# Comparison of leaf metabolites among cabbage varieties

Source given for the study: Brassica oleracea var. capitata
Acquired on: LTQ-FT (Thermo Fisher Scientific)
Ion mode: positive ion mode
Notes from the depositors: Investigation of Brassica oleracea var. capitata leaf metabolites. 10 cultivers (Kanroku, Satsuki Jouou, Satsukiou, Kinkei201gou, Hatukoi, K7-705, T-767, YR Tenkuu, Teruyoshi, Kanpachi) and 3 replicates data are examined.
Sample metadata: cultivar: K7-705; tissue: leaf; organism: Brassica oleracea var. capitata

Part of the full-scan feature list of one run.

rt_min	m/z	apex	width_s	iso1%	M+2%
5.80	308.002	2.6e5	10	14	-
5.80	311.995	7.0e4	23	-	-
5.80	376.038	5.0e4	12	-	-
6.16	376.046	5.1e5	7	-	-
6.16	609.270	9.4e4	16	-	-
6.16	609.306	8.7e4	7	-	-
6.16	235.181	7.7e4	11	-	-
6.24	378.034	2.0e5	9	12	-
6.24	384.150	7.5e4	7	-	-
6.28	427.094	5.1e4	11	-	-
6.39	494.153	1.2e5	22	24	-
6.42	381.079	2.1e5	13	18	9
6.42	276.119	1.6e5	9	-	-
6.42	618.235	1.4e5	9	21	-
6.42	723.195	1.1e5	19	-	-
6.42	380.032	6.8e4	17	-	-
6.45	458.186	2.5e5	8	26	-
6.45	361.153	1.0e5	11	-	-
6.45	343.123	6.8e4	15	-	-
6.47	490.176	1.6e5	11	12	-
6.47	522.202	1.4e5	9	-	-
6.47	685.239	1.4e5	11	20	-
6.47	360.146	9.8e4	22	-	-
6.47	503.208	9.8e4	9	-	-
6.47	360.141	8.9e4	19	12	-
6.47	684.255	5.3e4	8	-	-
6.52	360.150	7.1e5	21	17	3
6.52	702.266	4.1e5	14	20	4
6.52	1044.383	1.7e5	14	40	-
6.52	1386.496	7.4e4	9	49	-
6.55	381.079	1.9e5	10	-	-
6.55	380.032	7.6e4	9	-	-
6.55	264.070	4.7e4	16	-	-
6.58	264.071	2.4e5	12	-	-
6.58	504.192	1.8e5	11	-	-
6.58	677.180	1.1e5	8	-	-
6.71	522.203	1.0e5	7	-	-
6.77	325.113	6.7e4	15	-	-
6.77	377.041	6.2e4	25	-	-
6.77	263.016	6.1e4	18	-	-
6.79	242.087	1.3e5	17	-	-
6.87	242.087	1.2e5	12	-	-
6.93	376.029	5.2e4	51	13	-
7.02	424.040	3.1e5	7	-	-
7.07	555.134	3.1e5	7	-	-
7.10	159.113	2.9e5	9	-	-
7.19	235.180	1.6e5	29	23	-
7.26	159.113	6.6e4	10	-	-
7.30	376.029	5.2e4	55	-	-
7.42	235.180	1.7e5	44	-	-
7.60	266.232	4.7e4	18	-	-
7.63	380.032	9.6e4	241	19	-
7.72	266.232	5.1e4	64	19	-
8.02	235.180	1.5e5	111	21	-
8.05	377.041	5.9e4	66	-	-
9.22	409.019	6.8e4	28	-	-
9.25	210.061	8.1e4	16	-	-
9.33	210.061	8.4e4	35	8	-
10.00	377.068	5.2e4	6	-	-
10.20	210.061	1.5e5	8	6	-
10.23	409.019	1.3e5	15	10	-
10.23	437.972	5.6e4	15	-	-
10.26	210.061	1.8e5	10	5	-
10.26	402.087	9.6e4	9	12	-
10.59	235.180	1.4e5	35	-	-
11.24	235.181	1.2e5	11	-	-
11.24	307.083	8.4e4	14	-	-
11.89	469.353	4.7e4	15	-	-
12.10	173.128	3.0e5	10	6	-
12.10	173.126	5.7e4	8	-	-
12.13	1232.789	4.7e4	13	54	-
12.18	263.142	4.7e5	11	11	-
12.18	173.128	2.0e5	11	-	-
12.18	263.140	1.3e5	9	-	-
12.18	263.138	8.5e4	11	-	-
12.23	313.121	1.1e5	9	-	-
12.26	235.180	1.6e5	97	-	-
12.26	263.088	4.9e4	9	-	-
12.57	173.128	1.7e5	11	11	-
12.80	645.131	3.2e5	9	19	11
12.84	323.069	5.4e5	9	30	-
12.84	323.066	1.2e5	9	-	-
12.84	324.067	8.7e4	9	24	-
12.84	323.062	8.2e4	9	29	-
12.93	342.141	4.7e4	6	-	-
13.00	781.261	1.3e5	11	30	-
13.00	798.287	1.3e5	11	30	-
13.15	235.180	1.7e5	51	-	-
13.15	469.353	5.4e4	128	-	-
13.54	235.180	1.8e5	39	19	-
13.61	540.612	4.9e4	104	-	-
13.77	325.139	2.0e5	11	14	-
13.77	377.041	5.6e4	336	-	-
14.26	235.180	1.8e5	22	-	-
14.54	191.121	8.7e4	9	-	-
14.58	146.063	1.3e5	11	-	-
14.58	191.121	1.1e5	13	-	-
14.58	308.146	1.0e5	8	11	-
14.58	754.336	6.7e4	13	47	-
14.58	380.236	4.9e4	14	-	-
